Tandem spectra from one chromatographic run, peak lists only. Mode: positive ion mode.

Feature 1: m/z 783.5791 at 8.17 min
133.9646:9 140.0423:9 180.9651:8 184.0524:10 193.0621:7 212.9112:7 217.0259:7 225.0943:7 243.0716:8 244.1164:6 263.0946:6 301.1257:6 305.1034:6 308.2170:8 309.0391:7 327.1693:6 340.0955:8 374.9010:6 388.1004:7 391.2760:8 393.2886:100 394.2915:16 403.2053:6 412.2116:6 413.2606:51 414.2204:6 414.2679:18 415.3038:6 423.1554:12 431.9156:7 452.1497:6 455.0474:6 578.7709:6 666.5492:6 741.5490:7 781.3967:6

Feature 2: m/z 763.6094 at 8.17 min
132.9662:11 141.0687:16 162.9456:12 179.0539:9 181.9262:13 184.0488:13 185.0554:8 189.9862:16 194.9745:9 218.0958:12 242.1135:11 255.1457:9 256.1121:11 263.1564:12 293.1246:12 318.8397:15 329.0968:11 329.1434:9 381.1602:9 393.2914:100 394.3014:38 435.1493:9 467.2367:9 467.7539:10 480.9238:10 491.4464:8 507.2928:10 544.4404:9 545.2563:15 580.4175:9 597.4128:11 745.6169:9 760.5648:17 761.3709:8 761.4423:8 763.6053:11

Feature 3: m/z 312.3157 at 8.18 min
85.0682:4 86.0280:3 88.0463:7 93.0378:4 97.0360:4 98.0320:3 99.0500:3 100.0455:7 121.0349:3 123.0161:3 130.0973:3 136.8496:3 137.0720:2 179.1615:4 181.0639:4 191.9812:2 204.1282:2 215.0003:3 228.2115:3 235.8596:2 241.0903:2 253.0916:2 293.2735:2 294.2759:4 310.2995:16 312.3129:100

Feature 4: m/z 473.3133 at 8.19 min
90.9472:10 129.0664:10 135.0958:12 153.0712:10 173.0184:6 216.8981:7 220.1593:6 232.9921:7 242.8312:7 249.0526:53 249.0930:6 249.1650:8 250.0677:9 250.1573:8 258.8101:6 276.8007:8 301.2291:11 305.1161:34 306.1224:30 311.8240:12 336.8468:10 336.9161:6 354.0941:6 357.7930:8 361.1808:100 362.1846:24 363.1586:9 416.3508:8 416.7503:14 417.2491:60 418.2379:14 418.3690:11 455.2006:9 469.8241:7 471.3673:18 473.3137:94

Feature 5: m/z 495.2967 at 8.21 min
125.0568:5 151.1232:8 173.1130:4 181.0664:4 210.0918:6 255.1182:12 255.2101:5 268.2537:5 277.1615:6 278.8056:6 282.8110:7 293.1642:6 295.0759:6 300.8028:5 329.1857:4 330.9348:3 341.1894:7 347.2867:3 377.2589:4 401.3757:7 435.1156:5 461.2186:5 469.7907:6 475.2917:6 493.1720:4 493.2190:9 493.3454:4 495.2924:100

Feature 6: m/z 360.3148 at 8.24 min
80.9223:9 82.9141:6 100.9974:7 114.9867:6 119.0579:6 121.0759:6 155.0829:6 184.8670:17 185.8646:6 186.9720:3 188.9057:4 190.8869:8 211.1254:5 213.0268:8 241.1908:3 291.8774:4 309.1383:3 328.1404:5 340.0251:5 360.3157:100

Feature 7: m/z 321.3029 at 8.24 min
77.0063:9 83.0544:18 95.0559:34 109.0742:15 110.0284:8 110.0769:9 111.0903:15 123.0933:13 135.0995:10 151.1270:23 161.0715:6 163.1257:8 165.1365:7 167.1223:9 169.0224:10 174.0832:8 177.0580:13 185.8751:8 225.0011:10 266.0310:10 275.1522:7 282.3029:8 303.2955:28 319.1340:9 319.1729:6 321.3056:100

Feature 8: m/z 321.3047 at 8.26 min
80.9166:6 81.0370:13 83.0531:6 85.0770:6 95.0565:9 97.0703:10 109.0396:3 109.0731:7 110.0751:6 119.0579:6 123.0928:14 124.8699:5 135.0931:4 145.0169:8 165.0338:4 177.1011:6 178.1500:9 183.1618:9 195.1517:3 195.1912:3 197.8730:5 205.0271:5 223.1972:5 259.1539:4 263.0684:7 265.1786:6 274.7671:3 275.1176:7 281.1313:7 282.2990:7 303.1054:4 303.2889:5 304.2939:6 319.1560:6 321.3029:100

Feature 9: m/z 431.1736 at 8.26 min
99.0507:4 160.9921:3 164.0918:5 169.0258:6 180.0888:6 188.0973:5 196.0597:4 207.1514:3 228.9895:6 238.0268:4 260.1109:5 274.0990:6 315.1823:5 319.2925:4 327.1558:5 358.0638:5 361.3223:5 365.2616:5 388.8452:5 400.1130:3 402.1180:4 415.1461:12 416.1552:3 417.1114:5 417.1464:4 428.3097:4 429.1921:4 431.1715:100

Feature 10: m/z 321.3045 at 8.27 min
79.0209:6 79.9900:5 81.0390:5 85.0717:5 96.0571:5 97.0728:17 107.0081:5 111.0874:6 113.0702:4 121.0721:5 135.0906:7 149.1098:6 163.1313:4 165.1397:8 177.1400:5 181.0239:4 181.1232:4 187.9386:5 188.0754:7 192.0864:5 193.0656:5 195.1865:6 203.0149:4 205.0619:5 205.1804:5 228.1561:6 245.1777:6 250.0935:5 252.8627:5 263.1177:4 263.8525:7 265.0853:4 303.2986:9 319.2099:4 319.2856:6 321.3057:100

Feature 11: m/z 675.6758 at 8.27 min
80.9134:11 129.0847:5 168.9731:4 179.0462:5 179.0858:5 195.1198:5 206.8762:4 225.1494:4 225.8647:6 227.2436:4 244.8270:5 295.1441:5 305.2714:5 338.3303:100 339.3361:24 395.2298:4 441.2467:4 498.7667:5 672.7371:5

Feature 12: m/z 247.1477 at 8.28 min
124.0610:100 125.0643:11 165.0933:5 206.1195:4 247.1488:18

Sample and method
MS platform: maXis
Sample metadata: run type: blank
Title: 20200205 FecalKit LCMS Evaluation
